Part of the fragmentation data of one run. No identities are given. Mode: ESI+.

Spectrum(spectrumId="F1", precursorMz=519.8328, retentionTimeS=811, Mz=[89.0564, 133.0837, 166.0914, 177.1140, 190.9003, 243.1460, 254.1416, 299.0586, 453.2924, 503.2787, 503.3131, 508.8330, 511.8297, 519.8298], rel=[89, 95, 80, 95, 70, 71, 67, 55, 75, 49, 53, 56, 100, 84])

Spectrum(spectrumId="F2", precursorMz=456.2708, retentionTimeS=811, Mz=[210.1128, 248.1285, 270.1562, 277.1521, 342.7921, 363.1457, 389.2084, 389.7145, 407.2001, 415.2695, 419.2346, 445.2882, 453.3256, 456.2669], rel=[8, 8, 8, 8, 9, 9, 17, 9, 13, 8, 8, 17, 8, 100])

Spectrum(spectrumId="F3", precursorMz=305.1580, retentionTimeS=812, Mz=[113.0585, 162.9048, 184.9182, 214.0834, 249.1262, 303.1158, 303.1518, 305.1580], rel=[9, 2, 3, 2, 3, 2, 4, 100])

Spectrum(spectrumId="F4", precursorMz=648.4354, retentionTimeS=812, Mz=[121.0604, 133.0831, 147.0809, 165.0919, 175.0931, 271.1504, 277.2167, 522.3080, 581.3690, 582.3595, 588.3615, 645.3688, 646.7668, 648.4335], rel=[25, 27, 12, 13, 11, 12, 12, 12, 45, 19, 12, 11, 12, 100])

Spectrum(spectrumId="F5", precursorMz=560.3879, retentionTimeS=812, Mz=[89.0546, 121.0561, 133.0833, 165.0905, 177.1164, 221.1429, 233.1903, 277.2175, 321.2373, 327.1957, 447.2623, 515.3624, 547.3320, 560.3852], rel=[25, 12, 39, 18, 29, 20, 69, 26, 14, 12, 15, 20, 18, 100])

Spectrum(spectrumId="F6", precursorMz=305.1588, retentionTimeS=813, Mz=[80.9440, 91.0514, 282.9798, 289.2892, 303.1435, 305.1586], rel=[2, 4, 2, 2, 11, 100])

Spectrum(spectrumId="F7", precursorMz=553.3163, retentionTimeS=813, Mz=[90.9710, 158.0183, 349.1806, 449.2928, 482.2741, 494.3102, 494.3513, 549.8411, 550.3587, 550.6261, 550.6677, 551.3173, 551.6254, 553.3184], rel=[2, 3, 3, 3, 4, 4, 3, 3, 3, 17, 5, 36, 4, 100])

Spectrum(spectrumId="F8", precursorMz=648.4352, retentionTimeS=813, Mz=[117.0869, 121.0611, 133.0839, 149.0949, 186.1217, 233.1905, 234.1909, 277.2333, 389.2803, 470.8422, 481.2676, 581.3647, 582.3745, 648.4323], rel=[37, 22, 57, 22, 23, 20, 17, 20, 16, 16, 27, 35, 15, 100])

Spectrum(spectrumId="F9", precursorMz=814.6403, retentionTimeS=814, Mz=[165.0878, 233.1930, 277.2149, 283.2634, 284.2711, 285.2739, 582.3634, 671.4356, 757.4731, 758.4791, 811.5053, 814.6365], rel=[5, 3, 7, 100, 12, 5, 3, 2, 6, 3, 3, 55])

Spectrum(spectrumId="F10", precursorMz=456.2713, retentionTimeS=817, Mz=[89.0524, 177.1141, 182.0970, 188.1132, 226.9476, 232.1279, 254.1435, 283.1621, 304.1982, 389.2211, 393.2188, 445.2963, 451.2331, 456.2733], rel=[12, 9, 5, 6, 5, 10, 12, 5, 9, 23, 6, 5, 5, 100])

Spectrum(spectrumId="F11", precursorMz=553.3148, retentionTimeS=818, Mz=[107.9670, 133.0832, 158.9618, 255.1725, 315.7281, 353.8711, 361.2387, 412.1753, 482.2572, 550.6271, 550.8159, 551.3262, 551.6340, 553.3177], rel=[4, 5, 5, 3, 3, 3, 3, 5, 3, 10, 4, 40, 8, 100])

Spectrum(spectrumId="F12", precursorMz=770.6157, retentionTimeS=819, Mz=[134.0849, 155.0657, 157.0646, 226.9526, 233.1867, 283.2647, 284.2682, 405.2573, 456.2538, 615.3673, 667.4006, 713.4518, 767.4997, 770.6110], rel=[3, 3, 3, 5, 4, 100, 21, 3, 3, 3, 3, 13, 6, 46])

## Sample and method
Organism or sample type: Citrus sinensis
Acquired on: maXis 4G
Study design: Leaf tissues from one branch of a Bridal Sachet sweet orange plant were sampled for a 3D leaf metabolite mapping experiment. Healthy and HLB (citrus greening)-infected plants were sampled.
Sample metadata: extract: ethanol (100%); material: leaf
Dataset: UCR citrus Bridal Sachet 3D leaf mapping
